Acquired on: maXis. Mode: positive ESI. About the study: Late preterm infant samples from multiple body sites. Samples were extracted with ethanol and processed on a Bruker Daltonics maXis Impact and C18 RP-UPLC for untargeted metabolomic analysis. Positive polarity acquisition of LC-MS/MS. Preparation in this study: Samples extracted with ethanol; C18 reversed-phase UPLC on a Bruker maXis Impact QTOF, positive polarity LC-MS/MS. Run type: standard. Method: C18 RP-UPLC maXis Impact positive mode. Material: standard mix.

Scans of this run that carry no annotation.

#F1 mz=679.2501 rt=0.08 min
337.1047 569
338.1084 69
365.1363 999
366.1380 209
367.1403 53
622.0248 34

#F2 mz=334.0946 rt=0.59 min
105.0342 193
149.0602 999
150.0624 85
197.0139 44
215.0222 50

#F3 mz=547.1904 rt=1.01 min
233.0789 112
337.1049 999
338.1073 157
339.1089 30

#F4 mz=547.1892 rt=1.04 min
233.0781 131
337.1037 999
338.1107 259
339.1114 35
399.0794 22

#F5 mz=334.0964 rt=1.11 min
105.0336 330
149.0199 26
149.0597 999
150.0643 110
197.0090 28
215.0206 51
233.0332 27

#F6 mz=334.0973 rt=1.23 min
105.0335 373
106.0384 39
149.0600 999
150.0626 196
178.9982 32
197.0140 38
215.0226 27
285.0685 24

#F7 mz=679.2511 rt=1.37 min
337.1039 497
338.1096 99
365.1364 999
366.1384 208
622.0366 34

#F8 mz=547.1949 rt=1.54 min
233.0782 149
337.1035 999
338.1061 181
494.0016 23

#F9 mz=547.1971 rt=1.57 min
149.0576 27
233.0777 142
337.1055 999
338.1083 215
339.1114 27

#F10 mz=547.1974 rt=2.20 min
233.0800 177
337.0283 24
337.1055 999
338.1075 181

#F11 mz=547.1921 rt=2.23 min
215.0237 24
233.0753 116
337.1054 999
338.1087 229

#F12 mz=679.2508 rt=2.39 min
337.1058 537
338.1075 90
339.1082 38
365.1359 999
366.1381 144
367.1429 36

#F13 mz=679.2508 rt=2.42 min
337.1064 553
338.1101 142
339.1153 32
365.1365 999
366.1386 307
367.1399 31

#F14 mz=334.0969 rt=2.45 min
105.0335 321
106.0394 65
149.0600 999
150.0614 168
197.0108 36
215.0224 84
285.0618 34

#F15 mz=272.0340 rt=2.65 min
92.0505 602
108.0450 935
109.0473 56
110.0605 143
116.0277 127
120.0550 72
156.0118 999
157.0138 100
158.0066 31
177.9717 28

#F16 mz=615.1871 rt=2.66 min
156.0118 57
271.0364 48
301.0727 156
302.0768 35
337.1048 999
338.1096 238
339.1136 43

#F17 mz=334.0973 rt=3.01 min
105.0342 277
106.0380 35
149.0605 999
150.0601 93
197.0104 97
215.0209 109
285.0626 36

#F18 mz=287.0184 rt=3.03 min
92.0504 584
93.0525 45
108.0448 999
109.0489 71
110.0606 130
120.0561 49
130.0170 112
132.0148 46
156.0116 884
157.0140 60

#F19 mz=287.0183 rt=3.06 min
92.0502 576
93.0541 48
108.0452 960
109.0488 68
110.0596 112
120.0556 75
130.0182 109
156.0116 999
157.0152 80
158.0069 45

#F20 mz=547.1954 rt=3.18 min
233.0793 127
285.0622 26
337.1058 999
338.1089 195
339.1147 29

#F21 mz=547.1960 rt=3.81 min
149.0604 37
215.0228 31
233.0802 154
337.1060 999
338.1075 192
339.1121 35

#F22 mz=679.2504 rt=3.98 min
337.1050 564
338.1054 110
365.1359 999
366.1422 299
367.1469 29
391.0914 24
407.0636 29

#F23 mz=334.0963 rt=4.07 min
105.0120 36
105.0352 298
106.0368 58
149.0601 999
150.0641 149
178.9995 39
197.0119 67
215.0233 253
249.0459 35
285.0645 55

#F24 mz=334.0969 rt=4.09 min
105.0348 254
149.0604 999
150.0627 106
179.0041 77
197.0145 65
215.0209 165
233.0323 37
285.0651 33

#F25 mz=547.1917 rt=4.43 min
197.0139 30
233.0795 137
285.0679 41
337.1056 999
338.1081 151

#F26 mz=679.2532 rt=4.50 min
243.0981 24
337.1041 467
338.1083 126
365.1349 999
366.1380 156
367.1397 43

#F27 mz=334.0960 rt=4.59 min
105.0331 246
149.0597 999
150.0626 92
178.9997 50
197.0085 73
215.0236 106
285.0680 46

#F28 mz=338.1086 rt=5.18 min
179.0003 212
197.0165 141
215.0236 401
338.1042 999

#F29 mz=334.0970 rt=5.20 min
105.0336 240
149.0096 54
149.0604 999
150.0628 110
178.9996 63
197.0089 73
215.0241 175
285.0656 37

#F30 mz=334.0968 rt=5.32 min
105.0343 158
106.0362 46
149.0598 999
150.0626 124
179.0003 40
197.0127 112
215.0214 135

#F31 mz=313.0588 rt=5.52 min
105.0346 280
149.0597 884
150.0630 35
184.1152 30
212.1081 67
268.0970 999
269.1007 161
286.1071 63
287.1109 32

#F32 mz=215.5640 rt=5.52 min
56.9689 256
156.0804 323
179.0001 293
184.0902 276
184.1119 686
197.0144 999
212.1093 810

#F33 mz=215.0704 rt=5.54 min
103.0079 92
105.0339 47
121.0177 72
139.0276 45
184.0775 52
184.1122 730
185.1163 48
196.1120 49
212.1071 999
213.1103 155

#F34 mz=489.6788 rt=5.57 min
268.0973 288
314.0860 247
319.0979 114
328.1017 519
333.1136 338
334.1000 82
342.1173 999
343.1204 102
388.1075 71
489.6787 62

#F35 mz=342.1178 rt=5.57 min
105.0340 219
163.0747 152
268.0966 999
269.1006 150
314.0863 159
316.0858 182
328.1019 192
333.1124 99
334.0948 359
342.1182 218

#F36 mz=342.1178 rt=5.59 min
105.0340 385
163.0758 352
212.1089 139
268.0961 999
269.0992 242
298.0726 115
314.0866 217
316.0840 300
328.1042 236
334.0960 431

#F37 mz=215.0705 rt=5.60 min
103.0067 158
105.0336 98
121.0170 76
139.0269 88
184.1130 891
185.1150 78
190.0483 62
197.0142 120
212.1072 999
213.1087 110

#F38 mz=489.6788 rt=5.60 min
268.0965 263
314.0844 281
319.1018 102
328.1020 520
333.1134 317
334.1052 99
342.1173 999
343.1194 92
388.1071 73
489.6806 91

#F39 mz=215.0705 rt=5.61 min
56.9709 83
103.0077 108
105.0399 87
139.0301 82
179.0014 82
184.1120 870
185.1162 110
197.0109 131
212.1076 999
213.1119 147

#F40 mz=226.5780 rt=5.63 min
184.1115 999
189.5499 374
203.5617 293
212.1071 769

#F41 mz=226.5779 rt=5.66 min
90.9469 161
103.0074 150
105.0332 221
131.9730 178
159.0447 138
184.1105 643
204.0600 138
212.1070 999

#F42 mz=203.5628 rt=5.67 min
150.9803 193
184.1130 999
185.1183 154
197.0105 162

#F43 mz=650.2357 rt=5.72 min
336.1205 744
337.1058 999
338.1084 175
339.1122 21

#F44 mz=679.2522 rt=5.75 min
336.1227 149
337.1060 597
338.1087 100
339.1125 41
365.1357 999
366.1431 153
367.1423 50

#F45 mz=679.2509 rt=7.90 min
337.1034 532
338.1059 93
365.0537 40
365.1356 999
366.1414 162
367.1406 96

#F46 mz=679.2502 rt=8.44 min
337.1045 588
338.1121 75
365.1365 999
366.1387 239
677.3914 32

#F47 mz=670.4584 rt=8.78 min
337.1072 63
667.4061 169
668.4011 78
670.4586 999

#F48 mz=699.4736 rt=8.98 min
337.1084 102
384.3290 65
699.4753 999

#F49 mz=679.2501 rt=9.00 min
337.1060 436
338.1066 83
365.1365 999
366.1392 215
367.1394 30
677.4207 27

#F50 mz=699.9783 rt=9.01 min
337.1055 232
384.3221 84
698.4694 113
699.9759 999

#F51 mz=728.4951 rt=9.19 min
727.9803 38
728.4978 999
728.9945 758

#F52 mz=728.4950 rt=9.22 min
117.0918 36
337.0983 53
728.4956 999

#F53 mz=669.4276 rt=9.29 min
337.1052 48
667.3972 120
669.4274 999

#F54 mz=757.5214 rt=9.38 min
621.4178 38
757.5162 999

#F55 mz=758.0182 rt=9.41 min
389.2581 54
756.5135 167
758.0217 999

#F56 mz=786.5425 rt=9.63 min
337.1038 46
786.5363 999

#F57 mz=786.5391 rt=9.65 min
337.1058 91
786.5377 999

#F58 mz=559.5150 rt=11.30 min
515.3206 62
559.5193 999

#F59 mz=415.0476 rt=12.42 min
105.0338 347
149.0607 999
150.0625 143
150.9841 143
195.0104 118
212.9840 140
238.9994 181
265.0167 65
283.0258 384
284.0309 67

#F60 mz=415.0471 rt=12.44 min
105.0343 315
149.0597 999
150.0626 139
150.9828 100
168.9958 61
195.0094 64
212.9847 118
230.9938 77
239.0001 199
283.0262 239
